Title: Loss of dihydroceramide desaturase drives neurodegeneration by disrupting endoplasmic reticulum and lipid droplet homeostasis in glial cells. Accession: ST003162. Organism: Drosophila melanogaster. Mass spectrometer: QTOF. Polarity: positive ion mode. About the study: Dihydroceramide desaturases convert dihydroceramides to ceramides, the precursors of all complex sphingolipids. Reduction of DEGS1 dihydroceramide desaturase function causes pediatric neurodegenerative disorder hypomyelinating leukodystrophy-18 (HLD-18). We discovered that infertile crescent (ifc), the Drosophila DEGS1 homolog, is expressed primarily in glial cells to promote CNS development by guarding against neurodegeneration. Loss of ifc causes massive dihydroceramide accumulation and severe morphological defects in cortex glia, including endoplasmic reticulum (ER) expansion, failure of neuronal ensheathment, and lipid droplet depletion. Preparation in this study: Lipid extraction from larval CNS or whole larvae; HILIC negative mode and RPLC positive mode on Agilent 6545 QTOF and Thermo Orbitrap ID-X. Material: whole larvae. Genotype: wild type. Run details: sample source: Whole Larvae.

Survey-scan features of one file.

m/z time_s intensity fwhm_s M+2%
1469.042 1048 1.7e3 5 -
802.490 1048 1.5e3 8 -
1110.276 1048 1.4e3 5 -
596.489 1048 3.0e3 7 -
1480.534 1048 2.6e3 5 -
1458.551 1048 2.5e3 4 -
1503.020 1048 2.4e3 7 -
731.542 1048 1.5e3 7 -
696.650 1049 3.4e3 10 -
1132.761 1049 1.7e3 6 -
711.541 1049 6.3e3 7 17
697.653 1050 1.8e3 8 -
847.479 1051 1.6e3 9 -
563.434 1052 2.2e3 4 -
1462.082 1052 1.6e3 5 42
1484.064 1052 1.6e3 5 -
492.405 1052 1.5e3 46 -
642.567 1053 1.4e3 8 -
558.474 1053 6.3e3 5 -
590.474 1053 1.6e3 11 -
731.555 1053 1.4e3 9 -
666.603 1054 7.4e3 5 -
1151.939 1054 1.5e3 6 -
1109.703 1054 1.4e3 5 -
581.561 1054 1.3e3 8 -
804.491 1054 2.8e3 8 -
609.520 1054 2.7e3 8 -
565.482 1054 2.1e3 6 -
628.551 1054 1.3e3 20 -
652.586 1055 2.5e3 8 -
638.586 1055 2.0e3 7 -
794.651 1055 1.3e3 9 -
547.472 1055 8.3e3 5 11
831.658 1055 7.8e3 6 17
1488.099 1055 5.3e3 4 45
1510.080 1055 4.5e3 4 48
1532.061 1055 3.1e3 5 52
812.535 1055 1.7e3 8 37
1510.581 1055 1.6e3 4 -
817.642 1055 1.5e3 5 -
828.505 1055 1.4e3 8 -
850.488 1055 1.3e3 8 -
603.531 1056 7.5e3 7 -
1554.045 1056 1.6e3 6 65
385.378 1056 1.4e3 35 -
1171.282 1056 1.3e3 6 -
1160.793 1056 1.7e3 5 -
1532.565 1056 1.6e3 4 -
939.821 1057 5.5e3 5 24
802.608 1057 2.4e3 7 -
506.420 1057 1.7e3 57 -
765.554 1057 3.6e3 6 -
624.559 1057 2.0e3 8 -
397.380 1057 1.7e3 12 -
610.524 1057 1.5e3 9 -
834.510 1057 1.4e3 9 -
562.515 1057 7.3e3 12 -
856.505 1057 3.3e3 10 -
625.587 1057 1.7e3 17 -
961.804 1058 5.8e3 6 22
924.491 1058 2.0e3 10 -
983.859 1058 1.7e3 6 -
667.639 1058 3.0e3 9 -
618.486 1058 2.0e3 4 -
997.875 1058 1.9e3 5 -
606.444 1058 1.7e3 10 -
873.493 1059 1.7e3 9 -
846.476 1059 1.5e3 12 -
977.777 1059 1.4e3 6 -
750.583 1059 4.3e3 14 -
337.274 1059 1.5e3 6 -
549.447 1060 2.2e3 8 -
94.040 1060 1.6e3 9 -
764.638 1060 1.3e3 10 -
800.615 1060 2.9e3 12 -
583.557 1060 2.8e3 6 -
109.075 1060 1.5e3 9 -
1124.976 1061 3.0e3 5 35
129.102 1061 1.5e3 8 -
285.243 1061 1.4e3 6 -
274.156 1061 1.7e3 7 -
582.554 1062 6.9e3 6 -
751.586 1062 2.6e3 12 -
596.572 1062 7.8e3 7 12
1098.012 1062 4.0e3 4 31
999.288 1062 3.8e3 5 51
801.619 1062 1.9e3 11 -
998.287 1063 3.6e3 6 -
611.608 1063 2.4e3 6 -
155.129 1064 2.1e3 75 -
114.091 1064 1.5e3 80 -
728.559 1065 6.5e3 6 21
1135.717 1065 1.5e3 6 -
591.439 1066 1.4e3 10 -
572.493 1067 2.8e3 17 -
311.258 1068 1.6e3 6 -
573.490 1068 2.2e3 7 -
692.618 1068 1.4e3 6 -
593.425 1069 1.3e3 10 -
110.009 1073 1.8e3 17 -
